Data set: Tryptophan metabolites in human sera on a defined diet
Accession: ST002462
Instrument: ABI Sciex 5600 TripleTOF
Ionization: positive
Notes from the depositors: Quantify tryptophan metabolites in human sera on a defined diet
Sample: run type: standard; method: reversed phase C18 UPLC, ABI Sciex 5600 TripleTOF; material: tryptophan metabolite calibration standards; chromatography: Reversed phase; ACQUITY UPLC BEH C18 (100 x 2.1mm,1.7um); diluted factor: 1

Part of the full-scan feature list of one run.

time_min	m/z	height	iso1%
4.72	162.989	6.7e1	-
4.72	226.985	5.3e1	-
4.76	52.008	2.9e1	-
4.79	70.997	1.8e2	-
4.79	104.018	9.9e1	-
4.79	128.081	9.9e1	-
4.79	270.311	7.2e1	-
4.79	57.938	5.9e1	-
4.79	143.006	5.8e1	-
4.79	56.015	5.5e1	-
4.79	71.054	5.0e1	-
4.79	80.030	4.9e1	-
4.79	113.071	4.7e1	-
4.79	87.931	4.2e1	-
4.79	86.948	3.9e1	-
4.79	105.078	3.4e1	-
4.83	140.084	1.5e2	-
4.87	115.097	9.3e1	-
4.87	195.141	8.3e1	-
4.87	179.005	7.5e1	-
4.91	153.109	1.1e2	-
4.91	221.178	1.1e2	-
4.91	181.105	8.2e1	-
4.91	119.099	6.7e1	-
4.99	116.982	1.6e2	-
4.99	358.246	1.6e2	-
4.99	236.199	1.2e2	-
4.99	167.091	8.1e1	-
4.99	204.031	7.6e1	-
4.99	175.131	7.1e1	-
4.99	413.319	6.4e1	-
4.99	150.144	6.4e1	-
4.99	151.092	5.7e1	-
4.99	165.109	5.6e1	-
5.02	258.130	9.3e1	-
5.02	229.244	8.9e1	-
5.02	290.893	8.5e1	-
5.02	173.981	6.1e1	-
5.02	235.232	5.6e1	-
5.02	69.939	5.2e1	-
